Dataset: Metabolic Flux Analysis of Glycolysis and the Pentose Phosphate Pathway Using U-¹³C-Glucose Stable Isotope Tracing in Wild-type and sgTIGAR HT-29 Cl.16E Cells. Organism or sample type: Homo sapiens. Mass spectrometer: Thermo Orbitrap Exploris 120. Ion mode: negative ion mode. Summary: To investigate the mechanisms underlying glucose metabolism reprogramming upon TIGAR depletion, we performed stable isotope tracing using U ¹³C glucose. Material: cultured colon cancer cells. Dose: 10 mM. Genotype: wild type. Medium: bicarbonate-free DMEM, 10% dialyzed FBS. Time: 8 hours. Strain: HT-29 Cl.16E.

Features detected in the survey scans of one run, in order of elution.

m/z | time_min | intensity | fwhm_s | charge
750.1530 | 5.98 | 2.9e5 | 2 | 1
583.0606 | 5.98 | 2.7e5 | 1 | -
766.1267 | 5.98 | 2.1e5 | 2 | -
138.9707 | 5.98 | 2.1e5 | 2 | -
744.1448 | 5.99 | 2.5e5 | 2 | -
933.2183 | 5.99 | 1.9e5 | 2 | -
668.1505 | 5.99 | 2.5e5 | 7 | 1
168.9894 | 6.00 | 7.0e5 | 11 | -
387.1174 | 6.00 | 4.0e5 | 3 | 1
241.0595 | 6.00 | 2.5e5 | 2 | -
71.0139 | 6.00 | 1.9e6 | 2 | -
201.0255 | 6.00 | 1.3e6 | 1 | -
192.0617 | 6.00 | 1.1e6 | 1 | -
73.0206 | 6.00 | 1.1e6 | 2 | 1
280.0356 | 6.00 | 1.0e6 | 6 | 1
122.9853 | 6.00 | 7.7e5 | 2 | -
193.0650 | 6.00 | 6.7e5 | 1 | -
72.9931 | 6.00 | 5.5e5 | 9 | -
1012.2994 | 6.00 | 4.1e5 | 4 | -
851.2161 | 6.00 | 3.4e5 | 6 | -
631.1975 | 6.00 | 2.5e5 | 6 | -
1034.2815 | 6.00 | 2.0e5 | 5 | -
202.0788 | 6.00 | 1.2e6 | 5 | -
646.1678 | 6.00 | 9.9e5 | 5 | 1
829.2339 | 6.00 | 8.0e5 | 5 | 1
74.0239 | 6.00 | 7.9e5 | 5 | -
974.3437 | 6.00 | 7.3e5 | 4 | -
306.0766 | 6.00 | 4.5e5 | 11 | -
201.0710 | 6.00 | 4.3e5 | 6 | -
92.0345 | 6.00 | 4.0e5 | 2 | -
731.2571 | 6.00 | 3.4e5 | 4 | 1
548.1909 | 6.00 | 3.3e5 | 4 | 1
74.9998 | 6.00 | 3.1e5 | 6 | -
172.0008 | 6.00 | 2.5e5 | 2 | -
73.0407 | 6.00 | 2.4e5 | 1 | -
203.0866 | 6.01 | 6.7e5 | 4 | -
88.0404 | 6.01 | 5.2e5 | 7 | -
171.0411 | 6.01 | 4.8e5 | 1 | -
425.1460 | 6.01 | 4.6e5 | 4 | 1
194.0685 | 6.01 | 3.9e5 | 2 | -
197.0398 | 6.01 | 3.5e5 | 5 | -
71.0139 | 6.01 | 1.9e6 | 3 | -
74.0247 | 6.01 | 1.9e6 | 2 | -
192.0618 | 6.01 | 1.9e6 | 2 | -
145.0619 | 6.01 | 1.3e6 | 2 | 1
116.0071 | 6.01 | 1.1e6 | 1 | 1
73.0206 | 6.01 | 1.1e6 | 2 | 1
193.0651 | 6.01 | 1.1e6 | 2 | -
813.2605 | 6.01 | 9.4e5 | 5 | 1
89.0244 | 6.01 | 8.6e5 | 2 | -
122.9853 | 6.01 | 8.2e5 | 4 | -
996.3257 | 6.01 | 4.3e5 | 4 | 1
192.0231 | 6.01 | 3.8e5 | 7 | -
411.0218 | 6.01 | 3.8e5 | 3 | -
91.0311 | 6.01 | 3.5e5 | 6 | -
201.0255 | 6.02 | 1.4e6 | 1 | -
410.0184 | 6.02 | 6.7e5 | 3 | -
792.2816 | 6.02 | 5.1e5 | 4 | -
914.3226 | 6.02 | 2.6e5 | 3 | -
975.3471 | 6.02 | 2.5e5 | 4 | -
208.0841 | 6.02 | 2.1e5 | 2 | -
76.0315 | 6.02 | 2.1e5 | 3 | -
159.0775 | 6.02 | 1.9e5 | 2 | -
408.0117 | 6.02 | 1.4e6 | 3 | 1
205.0741 | 6.02 | 8.8e5 | 2 | 1
402.9949 | 6.02 | 6.3e5 | 3 | -
169.0465 | 6.03 | 1.4e6 | 4 | -
630.1939 | 6.03 | 1.3e6 | 6 | -
185.0568 | 6.03 | 5.1e5 | 2 | -
207.0808 | 6.03 | 3.9e5 | 2 | -
196.0365 | 6.03 | 7.6e5 | 4 | -
113.0155 | 6.03 | 5.8e5 | 9 | -
690.2163 | 6.03 | 2.9e5 | 6 | -
112.0517 | 6.04 | 9.2e5 | 3 | -
92.0345 | 6.04 | 4.2e5 | 4 | -
895.2632 | 6.04 | 2.5e5 | 7 | -
135.0406 | 6.04 | 9.7e5 | 3 | -
130.0874 | 6.04 | 3.2e5 | 36 | -
112.0122 | 6.04 | 5.8e5 | 3 | -
175.0360 | 6.04 | 5.5e5 | 1 | 1
178.0460 | 6.04 | 3.3e5 | 1 | -
177.0427 | 6.04 | 3.2e5 | 1 | -
728.1711 | 6.05 | 3.6e5 | 8 | 1
201.0255 | 6.05 | 1.6e6 | 2 | -
119.0171 | 6.05 | 1.4e6 | 2 | -
135.0403 | 6.05 | 1.3e6 | 2 | -
134.0370 | 6.05 | 1.3e6 | 2 | -
71.0139 | 6.05 | 1.3e6 | 4 | -
545.1048 | 6.05 | 2.9e5 | 10 | -
246.0732 | 6.05 | 2.4e5 | 2 | -
141.0169 | 6.06 | 2.0e6 | 2 | -
327.0705 | 6.06 | 3.2e5 | 3 | -
112.0517 | 6.06 | 9.9e5 | 22 | -
712.1973 | 6.06 | 5.3e5 | 8 | 1
91.0505 | 6.06 | 4.0e5 | 18 | -
168.9894 | 6.07 | 6.9e5 | 3 | -
201.0255 | 6.07 | 1.6e6 | 7 | -
89.0244 | 6.07 | 6.0e5 | 3 | -
134.0176 | 6.08 | 1.9e6 | 4 | -
73.0206 | 6.09 | 6.5e5 | 4 | -
116.0071 | 6.09 | 5.6e5 | 5 | -
154.0622 | 6.09 | 4.2e5 | 9 | -
567.0869 | 6.09 | 3.2e5 | 6 | -
204.9883 | 6.09 | 2.2e5 | 6 | -
259.0224 | 6.09 | 1.3e6 | 2 | 1
529.1310 | 6.09 | 5.9e5 | 7 | -
551.1130 | 6.10 | 2.5e5 | 5 | 1
141.0170 | 6.11 | 1.9e6 | 6 | -
168.9894 | 6.11 | 7.0e5 | 4 | -
116.9286 | 6.11 | 4.6e5 | 17 | -
122.9853 | 6.12 | 2.5e5 | 1 | -
92.0345 | 6.12 | 2.5e5 | 3 | -
128.0353 | 6.12 | 2.3e5 | 5 | -
194.0298 | 6.12 | 3.1e5 | 1 | -
89.0244 | 6.13 | 4.7e5 | 1 | -
203.0148 | 6.13 | 2.5e5 | 3 | -
319.0436 | 6.13 | 2.3e5 | 2 | -
264.0392 | 6.14 | 2.1e5 | 3 | -
196.0365 | 6.14 | 1.3e6 | 2 | -
289.1154 | 6.14 | 1.9e5 | 2 | 1
112.0122 | 6.14 | 1.4e6 | 1 | -
236.9880 | 6.14 | 3.5e5 | 6 | 1
358.0843 | 6.14 | 3.3e5 | 2 | -
114.0189 | 6.15 | 8.8e5 | 1 | -
197.0399 | 6.15 | 7.2e5 | 2 | -
173.0091 | 6.15 | 4.8e5 | 2 | 1
87.0087 | 6.15 | 4.4e5 | 2 | -
116.0256 | 6.15 | 3.8e5 | 2 | -
175.0159 | 6.15 | 3.8e5 | 2 | -
216.9093 | 6.15 | 3.6e5 | 1 | -
516.1068 | 6.15 | 3.5e5 | 2 | 1
363.0099 | 6.15 | 5.8e5 | 1 | -
275.0079 | 6.15 | 2.3e5 | 1 | -
179.8826 | 6.16 | 1.0e6 | 1 | -
377.9935 | 6.17 | 7.4e5 | 2 | -
97.9595 | 6.17 | 5.8e5 | 2 | -
176.9169 | 6.17 | 4.3e5 | 2 | -
497.9428 | 6.17 | 3.5e5 | 2 | -
260.8395 | 6.17 | 3.1e5 | 1 | -
79.9573 | 6.17 | 3.0e5 | 2 | -
737.8415 | 6.17 | 2.9e5 | 1 | -
92.0345 | 6.17 | 2.4e5 | 3 | -
519.9244 | 6.17 | 2.2e5 | 2 | -
261.8348 | 6.17 | 1.9e5 | 1 | -
174.9374 | 6.17 | 1.1e6 | 2 | -
196.8853 | 6.17 | 8.6e5 | 2 | -
134.8947 | 6.17 | 5.9e5 | 4 | -
336.8589 | 6.17 | 4.7e5 | 2 | -
617.8919 | 6.17 | 4.3e5 | 1 | -
456.8081 | 6.17 | 4.3e5 | 1 | -
195.9269 | 6.17 | 3.3e5 | 2 | -
118.9421 | 6.17 | 2.5e5 | 2 | -
295.8936 | 6.17 | 2.4e5 | 2 | -
218.9052 | 6.17 | 2.1e5 | 2 | -
358.8407 | 6.17 | 2.1e5 | 2 | -
778.9762 | 6.17 | 2.0e5 | 1 | -
639.8724 | 6.17 | 1.9e5 | 2 | -
236.8837 | 6.17 | 1.9e5 | 2 | -
136.8917 | 6.17 | 1.9e5 | 6 | -
168.9893 | 6.18 | 7.6e5 | 2 | -
200.9451 | 6.18 | 3.1e5 | 2 | -
249.0381 | 6.18 | 8.8e5 | 1 | -
593.0918 | 6.18 | 3.9e5 | 2 | -
243.0180 | 6.18 | 2.9e5 | 1 | -
252.9148 | 6.18 | 2.3e5 | 2 | -
588.0750 | 6.18 | 2.2e5 | 2 | -
136.0244 | 6.18 | 1.8e6 | 2 | -
599.1119 | 6.18 | 1.1e6 | 2 | -
600.1154 | 6.18 | 7.9e5 | 2 | 1
294.9934 | 6.18 | 6.0e5 | 2 | -
297.0002 | 6.18 | 4.5e5 | 1 | 1
196.8948 | 6.18 | 3.3e5 | 1 | -
175.0158 | 6.18 | 2.8e5 | 1 | 1
260.8733 | 6.18 | 2.0e5 | 3 | -
299.0069 | 6.18 | 2.0e5 | 1 | -
113.0155 | 6.19 | 1.2e6 | 1 | -
112.0122 | 6.19 | 1.2e6 | 1 | -
594.0952 | 6.19 | 8.4e5 | 2 | 1
114.0189 | 6.19 | 7.1e5 | 1 | -
115.0222 | 6.19 | 6.8e5 | 1 | -
197.0399 | 6.19 | 6.8e5 | 1 | -
146.0459 | 6.19 | 6.6e5 | 1 | -
173.0092 | 6.19 | 5.1e5 | 1 | -
87.0087 | 6.19 | 3.9e5 | 2 | -
116.0256 | 6.19 | 3.5e5 | 1 | -
129.0194 | 6.19 | 1.9e5 | 1 | -
168.9894 | 6.19 | 6.9e5 | 3 | -
239.9981 | 6.19 | 2.3e5 | 2 | -
137.0277 | 6.20 | 1.5e6 | 1 | 1
141.0170 | 6.20 | 1.7e6 | 3 | -
201.0255 | 6.20 | 1.4e6 | 1 | -
96.9696 | 6.20 | 1.4e6 | 6 | -
146.9660 | 6.21 | 3.5e5 | 2 | -
137.0277 | 6.21 | 1.3e6 | 2 | 1
282.9577 | 6.21 | 2.2e5 | 3 | -
236.9880 | 6.23 | 4.0e5 | 2 | -
238.9947 | 6.23 | 2.1e5 | 2 | -
195.0331 | 6.23 | 1.4e6 | 3 | -
241.0596 | 6.23 | 4.6e5 | 3 | -
197.0398 | 6.23 | 4.1e5 | 1 | -
